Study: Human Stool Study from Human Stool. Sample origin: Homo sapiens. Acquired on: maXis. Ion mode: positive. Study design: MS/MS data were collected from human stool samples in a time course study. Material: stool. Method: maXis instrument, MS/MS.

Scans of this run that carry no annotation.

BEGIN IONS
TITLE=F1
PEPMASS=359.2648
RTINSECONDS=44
100.077 16
101.109 16
110.062 20
112.076 20
129.101 100
130.050 21
140.071 16
148.062 69
152.069 18
167.051 16
167.078 17
173.071 16
180.107 16
183.150 50
184.098 18
185.061 18
185.165 90
186.085 20
186.168 27
187.138 19
197.094 17
197.132 21
197.164 29
213.044 16
213.158 20
220.090 16
221.068 17
226.119 17
234.113 18
240.119 27
247.126 29
261.141 17
269.007 18
280.026 16
340.156 17
357.167 34
END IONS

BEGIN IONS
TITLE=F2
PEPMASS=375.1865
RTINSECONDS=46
102.053 16
120.081 9
130.050 11
132.076 11
132.099 12
136.038 12
139.052 11
140.072 9
146.092 16
153.068 9
157.060 16
164.098 8
166.053 11
167.042 8
167.083 8
170.055 10
181.060 13
183.107 10
185.055 8
197.128 10
199.072 12
199.180 8
200.143 9
201.125 13
209.051 12
215.136 10
216.097 13
221.060 8
226.079 10
243.136 12
247.125 9
258.110 8
277.116 11
285.155 8
373.182 13
375.186 100
END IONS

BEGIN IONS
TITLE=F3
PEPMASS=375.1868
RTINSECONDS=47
120.081 7
129.102 8
130.049 22
132.078 10
132.101 10
136.076 7
141.101 8
146.093 11
147.074 14
152.068 7
153.063 7
156.072 9
157.059 11
166.088 10
167.043 9
167.088 8
169.063 8
181.059 13
182.065 8
197.130 8
199.070 17
199.180 13
200.141 10
201.123 9
209.051 12
216.099 13
226.082 8
228.100 8
244.093 8
260.160 8
262.122 8
277.117 9
281.117 9
357.173 9
373.179 8
375.186 100
END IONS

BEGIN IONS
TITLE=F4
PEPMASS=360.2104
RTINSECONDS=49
114.071 18
120.078 24
129.103 78
130.051 25
133.062 32
136.076 31
141.104 19
146.094 22
148.059 26
148.084 18
155.046 21
166.056 19
168.062 30
170.059 17
180.098 24
182.090 26
185.053 31
185.165 100
186.092 27
186.112 24
186.162 18
187.139 19
195.047 20
197.133 20
198.114 17
199.179 38
205.052 18
213.161 34
216.139 18
261.142 35
283.123 23
316.132 17
316.137 22
344.175 20
358.130 26
358.168 31
END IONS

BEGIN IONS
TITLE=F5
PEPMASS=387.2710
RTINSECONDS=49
115.086 23
124.042 17
127.053 16
136.076 22
141.103 21
143.117 28
157.107 30
159.074 20
169.129 21
173.096 18
173.128 17
178.047 17
183.150 28
187.109 20
195.076 17
197.128 17
199.110 29
201.123 39
203.138 18
211.156 58
212.102 20
213.139 18
215.137 21
217.108 18
225.168 29
226.117 17
227.100 21
231.167 19
244.160 24
262.126 17
274.189 32
326.143 19
370.136 18
370.246 23
385.238 20
387.271 100
END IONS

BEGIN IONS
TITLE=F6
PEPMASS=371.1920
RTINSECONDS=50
110.073 12
112.073 11
114.095 11
120.081 25
125.072 12
130.048 19
130.085 12
141.067 12
146.090 18
147.077 23
148.073 13
149.078 10
150.095 9
164.113 10
166.088 11
167.088 9
180.097 11
182.100 12
190.043 10
197.123 11
200.101 20
207.112 15
208.121 9
209.140 13
210.113 11
213.125 11
223.143 13
242.112 14
243.110 12
250.112 10
268.130 13
271.128 11
353.176 18
354.182 13
369.193 11
371.193 100
END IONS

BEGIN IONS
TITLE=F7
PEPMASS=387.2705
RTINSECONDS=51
102.060 31
110.071 43
112.086 51
126.095 37
132.102 43
136.072 37
141.066 34
156.075 47
156.104 38
157.104 46
159.077 30
167.081 52
173.090 38
173.127 36
175.121 41
178.085 35
184.094 39
187.107 46
194.118 46
195.075 37
196.145 32
197.129 54
201.122 58
208.096 33
211.154 69
212.100 60
215.134 38
220.122 36
225.173 34
229.149 36
230.113 40
230.123 33
243.134 52
370.244 41
385.203 33
387.272 100
END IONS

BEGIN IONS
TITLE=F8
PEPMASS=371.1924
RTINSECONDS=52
110.070 8
120.081 7
122.093 6
130.052 8
136.080 6
146.091 6
147.075 10
156.077 5
158.091 6
162.056 5
184.105 6
191.080 6
194.076 5
197.130 6
200.102 8
207.114 7
208.091 6
212.104 8
218.058 6
226.114 5
227.085 6
241.120 12
242.118 8
243.117 6
248.071 5
253.123 7
254.120 5
260.161 10
269.135 6
271.132 6
272.119 5
286.149 6
337.146 6
353.185 11
354.137 6
371.192 100
END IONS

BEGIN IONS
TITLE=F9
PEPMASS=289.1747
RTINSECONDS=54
101.060 36
107.052 13
108.044 14
109.069 14
120.082 13
129.104 35
130.047 12
131.086 18
132.100 16
135.074 12
136.078 14
140.078 12
143.119 39
144.098 12
146.056 12
146.092 13
149.066 12
152.070 15
153.075 17
162.059 13
170.088 12
173.064 15
178.095 26
186.050 12
187.087 13
187.106 14
189.122 13
191.087 12
202.081 16
214.085 14
246.113 13
270.075 13
271.112 12
272.106 12
287.154 14
289.175 100
END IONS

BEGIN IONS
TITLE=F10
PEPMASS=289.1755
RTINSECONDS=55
100.077 8
101.058 18
110.072 16
110.098 7
118.087 10
121.071 7
128.076 8
129.105 14
130.056 7
136.076 9
143.118 19
146.062 7
146.105 9
147.063 7
148.083 6
153.068 7
165.109 9
174.085 9
175.077 8
178.098 10
179.093 8
189.118 13
190.086 8
199.074 7
199.110 6
201.057 10
202.082 11
213.089 9
214.086 18
215.099 6
225.106 9
240.181 8
256.092 7
271.099 6
275.123 12
289.174 100
END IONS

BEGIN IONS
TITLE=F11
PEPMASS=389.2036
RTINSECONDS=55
110.072 26
129.065 63
129.104 31
132.104 26
139.086 25
143.116 35
156.078 54
167.081 33
169.134 25
180.064 37
186.083 29
187.070 34
188.069 38
189.115 25
194.095 27
195.075 29
197.128 32
201.119 29
211.160 26
212.102 56
213.086 35
214.104 29
225.126 29
225.169 29
230.112 33
230.136 26
239.119 31
240.099 37
241.080 33
243.078 37
243.133 39
371.198 27
374.150 27
387.221 25
387.277 35
389.201 100
END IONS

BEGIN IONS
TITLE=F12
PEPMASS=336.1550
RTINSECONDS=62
110.069 27
120.080 100
129.103 22
130.063 22
130.087 53
132.102 23
136.074 26
148.073 20
157.103 21
159.111 58
165.053 21
169.133 20
170.058 32
172.010 23
173.049 23
173.079 26
175.107 55
188.069 20
191.084 29
192.105 23
201.101 25
203.102 26
206.098 21
210.114 30
216.100 26
218.114 21
221.105 22
226.136 21
229.090 21
233.141 32
246.126 32
266.123 24
274.117 36
300.119 22
318.135 23
334.142 33
END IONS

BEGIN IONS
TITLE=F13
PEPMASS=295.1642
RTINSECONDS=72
110.061 15
112.088 11
120.079 100
128.069 11
129.101 12
130.106 10
135.077 12
136.075 22
144.020 12
148.081 10
149.059 12
149.107 26
152.062 12
160.096 12
164.093 45
165.103 11
166.085 29
167.084 12
174.090 11
176.077 12
193.142 14
194.090 11
195.112 16
197.036 26
205.095 14
208.060 13
214.130 10
231.108 13
234.126 12
248.156 11
249.080 12
250.096 12
258.145 12
277.115 12
279.134 13
295.167 28
END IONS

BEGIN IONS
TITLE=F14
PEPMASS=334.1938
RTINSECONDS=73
102.054 17
112.078 22
120.081 20
123.044 19
128.072 19
129.101 20
130.065 32
130.085 100
131.084 24
132.080 32
132.102 30
137.054 23
142.063 18
144.079 24
155.078 27
157.098 23
159.091 52
160.077 21
161.053 25
166.067 18
170.063 38
173.089 47
175.104 40
180.102 18
187.141 20
197.128 30
210.112 18
215.141 18
233.152 25
236.083 18
243.131 24
255.064 18
276.130 24
279.099 18
299.165 16
332.160 18
END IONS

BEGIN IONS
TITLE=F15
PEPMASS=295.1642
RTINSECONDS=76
91.056 10
95.083 12
96.044 9
102.054 9
103.057 9
117.057 9
120.080 100
121.083 20
123.043 10
129.101 15
131.050 9
136.076 17
139.072 9
148.082 10
149.109 16
161.081 9
164.091 38
165.055 9
165.107 9
166.087 43
167.087 10
177.102 14
180.120 10
181.132 9
187.112 12
189.109 8
194.092 12
197.039 20
197.096 10
197.130 11
202.056 9
231.116 22
235.095 9
279.136 13
293.147 13
295.165 16
END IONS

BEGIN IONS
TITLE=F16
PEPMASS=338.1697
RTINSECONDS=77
110.067 21
120.080 100
123.044 26
129.101 58
136.075 50
147.049 23
148.067 22
154.091 21
156.078 19
159.075 19
164.107 23
165.053 72
166.089 28
170.065 20
172.074 32
176.108 33
177.093 19
182.056 27
182.079 19
186.096 21
195.114 36
198.093 24
202.082 21
202.129 19
208.058 26
213.076 23
221.131 42
235.079 20
241.118 37
250.096 28
258.127 25
278.109 20
290.162 20
293.106 19
302.083 19
336.144 30
END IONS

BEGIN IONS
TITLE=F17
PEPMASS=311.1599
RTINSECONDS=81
93.048 36
101.062 25
108.045 21
110.069 22
111.055 100
120.080 65
126.053 24
129.101 24
132.076 35
136.040 23
136.075 28
149.072 25
155.118 24
167.083 31
176.071 27
177.058 23
178.082 22
180.029 45
180.079 21
183.084 24
188.113 21
196.096 32
207.111 24
208.092 30
211.104 77
213.112 22
214.076 22
215.132 25
220.097 24
221.124 24
223.135 25
254.106 25
265.125 22
292.135 25
309.179 27
311.159 50
END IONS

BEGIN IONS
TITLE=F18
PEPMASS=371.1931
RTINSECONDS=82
101.057 5
129.103 15
130.049 5
135.075 5
140.997 4
143.115 5
146.060 7
147.073 5
148.060 9
153.105 5
159.117 5
160.119 5
164.072 5
173.060 6
178.097 4
179.113 4
180.136 6
185.163 4
194.091 6
199.179 10
200.129 4
208.100 5
222.120 7
226.101 5
236.100 5
239.150 6
240.100 6
243.129 8
254.104 6
255.170 4
260.157 6
271.135 8
283.130 5
353.180 12
369.226 6
371.192 100
END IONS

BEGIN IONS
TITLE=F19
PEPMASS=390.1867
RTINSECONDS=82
102.053 100
103.056 33
108.042 30
129.062 28
129.101 54
130.058 49
132.103 72
143.118 32
144.081 38
148.055 35
153.069 34
159.077 66
167.082 76
168.062 32
169.132 33
172.111 93
173.094 52
174.103 31
176.120 30
181.094 29
183.147 42
187.072 37
189.129 38
195.076 68
197.126 54
213.088 51
217.138 81
218.137 30
231.096 49
241.084 34
243.132 30
244.127 37
260.095 29
299.164 54
327.168 30
374.119 29
END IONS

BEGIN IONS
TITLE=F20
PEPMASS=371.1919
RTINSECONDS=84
110.072 5
129.104 8
130.048 8
146.096 4
147.075 12
148.058 4
150.094 5
155.081 4
157.100 3
160.118 3
164.077 4
175.068 4
175.120 4
180.108 4
181.094 4
186.084 4
197.163 6
199.113 4
199.180 10
207.112 7
208.100 4
211.123 4
224.138 3
229.150 3
235.110 4
252.102 4
254.103 5
299.142 4
310.147 4
311.171 9
325.183 4
353.181 10
354.159 4
369.161 5
369.196 5
371.191 100
END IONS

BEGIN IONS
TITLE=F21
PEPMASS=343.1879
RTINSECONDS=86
110.071 8
114.092 8
116.037 10
120.082 10
137.064 7
139.084 9
147.111 11
149.105 9
152.077 9
155.116 8
156.074 13
156.097 7
160.072 12
162.061 9
164.070 13
164.985 8
165.067 7
168.078 8
176.108 7
180.099 11
182.097 8
184.093 13
186.116 12
188.094 9
207.116 9
223.136 8
229.118 9
229.157 9
241.113 13
243.134 12
267.128 9
299.060 7
309.152 8
325.173 9
341.178 24
343.185 100
END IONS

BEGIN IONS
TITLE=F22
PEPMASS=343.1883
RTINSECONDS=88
101.058 11
102.054 13
112.078 12
120.080 16
125.068 10
126.053 11
130.051 11
136.076 15
140.070 9
141.097 10
146.063 11
147.046 10
162.062 12
163.129 10
164.057 9
167.074 13
173.090 11
174.094 10
180.103 15
182.086 10
183.110 10
186.082 9
186.110 16
188.114 11
193.064 11
196.091 10
201.121 10
211.112 12
223.103 13
231.093 9
237.122 9
238.107 11
323.191 9
325.127 9
341.169 16
343.185 100
END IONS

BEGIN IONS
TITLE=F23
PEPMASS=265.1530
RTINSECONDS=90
96.044 10
103.054 27
112.077 5
120.080 100
121.083 22
122.068 5
134.065 5
136.074 5
136.083 5
137.059 6
140.077 5
143.069 4
145.070 5
146.061 5
147.080 6
149.074 4
166.084 6
168.070 5
168.139 6
176.105 8
177.069 5
177.101 5
179.046 5
190.046 5
192.095 5
194.084 8
203.082 8
204.101 5
212.036 5
218.065 5
218.105 8
231.074 16
232.083 5
246.100 12
249.086 7
263.143 5
END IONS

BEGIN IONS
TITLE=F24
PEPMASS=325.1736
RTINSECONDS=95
107.061 17
120.080 28
121.085 10
125.069 87
133.054 15
133.071 11
135.088 10
142.035 13
160.078 15
160.104 12
164.075 20
164.107 16
165.101 24
166.089 22
167.081 11
178.094 14
180.078 16
180.104 11
189.108 17
191.077 16
199.102 13
203.081 12
206.086 11
207.109 13
209.097 13
210.108 34
211.134 16
218.106 11
225.122 100
226.125 16
229.082 11
233.139 14
277.140 13
287.149 11
323.160 12
325.173 83
END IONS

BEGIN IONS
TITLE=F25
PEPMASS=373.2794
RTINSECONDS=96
101.060 6
111.047 7
129.101 37
130.084 7
133.065 6
148.057 7
153.089 6
169.078 6
173.130 9
196.180 7
197.164 16
199.180 11
208.101 7
211.097 6
214.191 9
223.113 6
224.179 10
226.109 6
229.158 6
242.114 10
243.132 6
251.146 7
253.142 8
261.143 8
268.130 8
271.137 8
283.145 10
285.160 9
288.142 6
293.104 7
311.172 7
353.175 7
358.135 7
371.129 6
371.191 100
373.280 9
END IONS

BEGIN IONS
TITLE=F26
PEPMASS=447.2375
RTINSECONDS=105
45.024 15
102.053 22
128.103 16
132.101 25
136.075 38
159.113 27
167.080 21
170.056 19
173.126 100
174.127 24
183.111 19
187.073 19
187.105 49
187.143 35
193.068 16
194.057 16
201.088 21
201.122 39
207.069 18
214.100 18
217.112 15
218.084 22
229.153 17
229.172 21
231.098 26
241.083 18
245.084 25
245.108 22
285.050 17
287.074 16
303.063 18
317.129 18
327.195 17
339.134 16
380.114 19
382.221 16
END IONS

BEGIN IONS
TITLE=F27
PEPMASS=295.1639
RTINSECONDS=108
91.053 18
95.059 5
96.083 7
114.055 6
118.069 7
119.049 22
119.069 5
120.052 8
120.083 29
121.081 6
122.060 5
129.102 6
133.057 6
136.075 100
137.077 6
147.066 6
147.091 6
147.116 5
156.119 5
159.011 6
163.091 8
164.031 5
169.095 7
171.080 6
179.075 5
183.080 6
183.107 6
189.100 9
197.128 17
210.078 5
213.096 5
219.144 5
240.124 5
246.035 5
279.138 6
293.153 6
END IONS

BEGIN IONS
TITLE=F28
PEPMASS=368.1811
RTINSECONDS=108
103.056 15
110.068 15
120.080 79
130.084 34
136.075 100
137.081 18
150.054 15
152.073 16
153.069 18
155.117 18
163.084 15
166.085 37
171.083 15
175.108 19
177.103 17
185.093 15
190.109 18
208.057 17
210.105 16
211.107 16
223.109 49
224.092 22
225.049 20
225.083 15
232.114 15
241.089 16
241.152 15
249.125 17
252.113 16
253.092 16
267.132 21
270.123 22
307.132 15
334.117 17
353.179 21
366.206 17
END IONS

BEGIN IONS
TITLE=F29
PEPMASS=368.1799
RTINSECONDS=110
102.053 21
110.072 24
112.076 24
120.080 100
121.083 39
129.100 27
130.084 81
136.074 69
141.058 22
147.111 20
157.092 29
160.077 29
166.085 25
173.091 29
175.107 22
178.086 24
193.099 20
204.064 21
206.112 21
212.098 22
214.148 23
215.132 19
223.107 79
225.106 19
232.099 27
234.098 27
236.100 20
237.061 19
249.122 35
267.126 33
268.138 21
270.132 21
273.077 20
297.174 24
311.161 18
353.189 29
END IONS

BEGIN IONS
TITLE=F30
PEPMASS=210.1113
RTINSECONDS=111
94.033 16
96.044 100
96.079 17
96.956 19
97.050 30
97.077 16
108.072 17
123.085 17
129.101 18
130.994 16
133.073 21
134.090 31
136.079 18
137.046 15
139.038 31
139.974 18
141.110 16
144.041 25
147.089 71
149.066 16
153.053 16
154.060 36
155.088 16
159.099 16
160.972 16
163.119 25
165.102 16
167.072 17
167.095 17
170.910 20
172.041 16
193.096 23
196.060 47
201.117 17
204.096 17
210.112 63
END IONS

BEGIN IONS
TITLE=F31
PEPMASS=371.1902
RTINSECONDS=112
110.067 9
129.102 7
136.076 9
156.073 9
160.076 9
168.070 11
168.088 8
174.123 8
186.119 9
199.179 12
200.102 9
207.101 8
207.123 8
211.108 7
222.128 8
223.103 7
225.129 8
228.134 6
240.135 7
241.129 8
242.074 11
242.108 12
243.131 7
259.167 7
270.095 9
282.178 7
311.171 19
324.149 11
327.171 8
333.153 8
335.177 11
352.130 7
353.179 11
369.160 9
369.220 10
371.191 100
END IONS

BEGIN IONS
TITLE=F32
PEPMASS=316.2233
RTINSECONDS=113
94.064 25
100.078 22
101.055 22
128.107 19
130.117 19
132.073 21
134.059 24
136.078 26
144.098 33
151.124 19
156.076 26
156.102 68
158.083 19
166.083 23
167.116 21
168.100 19
171.114 31
171.147 100
172.152 22
173.130 56
174.124 22
176.071 20
187.084 20
188.074 21
199.140 33
199.177 36
209.095 25
213.095 22
222.118 21
224.098 23
226.103 24
235.133 19
253.091 22
255.116 23
258.087 20
314.167 21
END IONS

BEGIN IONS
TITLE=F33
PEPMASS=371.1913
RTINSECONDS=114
101.060 10
110.069 13
120.077 11
124.043 10
128.070 12
129.104 34
130.087 11
130.110 11
136.077 11
149.003 12
156.079 11
158.117 13
159.091 11
164.108 10
167.092 10
168.083 11
175.084 10
182.081 11
186.086 16
189.070 10
190.091 15
199.182 16
200.101 25
213.094 13
223.105 11
229.157 11
242.119 18
258.164 10
267.171 11
270.108 10
270.130 22
282.129 10
311.176 17
353.172 12
369.199 17
371.194 100
END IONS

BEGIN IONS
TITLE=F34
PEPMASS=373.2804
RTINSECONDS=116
110.070 12
129.101 21
139.056 10
148.060 14
156.070 12
157.136 10
180.109 10
182.086 11
185.061 12
185.130 10
188.070 11
196.039 13
197.170 10
199.180 15
200.107 11
202.085 11
210.077 13
215.138 9
216.123 11
221.103 11
222.130 12
224.178 10
227.162 12
229.149 16
242.114 14
252.113 11
253.118 12
253.140 11
258.142 10
268.058 10
283.140 14
311.168 15
314.141 13
326.206 10
356.174 12
371.193 100
END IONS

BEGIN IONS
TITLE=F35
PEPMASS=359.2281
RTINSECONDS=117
101.069 25
110.075 41
120.079 29
122.091 22
129.065 51
129.101 50
137.068 22
138.091 42
152.106 43
155.116 25
164.053 29
169.132 37
175.095 23
181.097 33
182.130 73
183.111 79
184.111 21
185.051 19
193.114 26
195.106 26
196.096 21
196.140 100
197.130 40
198.124 22
199.190 39
214.154 85
239.112 27
243.151 20
260.096 21
270.108 24
271.182 20
315.133 21
340.125 24
341.215 38
344.131 25
357.189 50
END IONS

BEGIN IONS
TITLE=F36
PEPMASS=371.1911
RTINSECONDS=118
110.070 11
121.091 7
124.084 8
129.103 16
130.085 9
133.079 9
136.073 10
137.050 10
157.057 7
161.083 9
165.049 10
193.106 12
197.162 14
198.103 11
199.179 9
205.045 7
211.107 10
212.104 8
215.142 8
215.173 7
222.118 11
224.096 7
229.147 9
240.134 14
244.164 8
246.082 8
261.137 11
270.128 8
282.138 12
307.130 8
311.168 12
324.136 7
325.173 8
369.183 9
369.216 9
371.193 100
END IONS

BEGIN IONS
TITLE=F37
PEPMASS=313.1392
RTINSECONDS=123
101.062 33
112.077 18
120.080 36
124.076 21
129.099 22
133.082 18
146.087 23
148.038 23
149.059 27
149.096 23
150.095 29
151.084 22
152.070 19
156.073 21
158.089 23
162.091 19
163.111 19
165.104 20
171.148 58
180.105 49
188.076 21
192.102 36
201.127 19
206.121 23
208.094 100
210.114 19
218.077 40
232.096 27
235.111 35
236.090 38
250.109 24
260.094 38
268.136 20
268.157 19
278.103 24
298.133 19
END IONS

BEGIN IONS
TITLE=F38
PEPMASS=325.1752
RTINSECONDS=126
101.060 6
107.059 7
107.084 4
109.084 4
116.070 5
136.075 8
145.098 6
149.112 4
152.067 4
156.092 4
159.082 4
161.108 4
164.110 7
165.135 5
178.096 6
179.116 5
181.063 4
189.061 5
189.100 16
194.089 4
207.111 100
208.114 10
210.113 12
218.111 4
219.064 5
222.110 4
225.125 6
226.128 4
233.093 4
240.136 4
246.097 5
267.133 5
280.157 4
309.187 5
323.170 6
325.174 43
END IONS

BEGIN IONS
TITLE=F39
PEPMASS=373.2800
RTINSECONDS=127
129.102 100
132.101 20
137.082 20
138.099 24
142.033 19
148.061 24
152.086 17
152.141 20
153.000 26
158.048 16
167.080 19
171.009 29
180.100 20
197.162 49
198.170 26
199.179 23
200.102 42
201.114 16
210.113 16
214.190 30
215.137 20
223.112 20
224.171 24
225.149 34
239.106 20
240.131 25
242.188 39
245.193 20
301.124 18
312.163 17
316.082 19
339.167 18
339.200 18
356.160 16
371.188 68
373.281 45
END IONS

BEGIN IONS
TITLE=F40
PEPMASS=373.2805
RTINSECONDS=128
111.089 11
112.075 11
113.069 10
129.101 100
130.085 12
131.074 13
133.062 12
137.024 11
148.064 16
152.999 22
157.101 11
160.104 18
179.118 12
180.068 11
183.083 18
183.147 10
187.083 13
197.163 44
199.180 14
200.102 27
209.083 11
214.186 14
224.175 32
231.108 10
236.087 10
242.116 13
242.186 15
251.069 13
254.090 10
261.150 22
283.137 20
311.166 14
325.177 15
371.143 11
371.191 45
373.275 13
END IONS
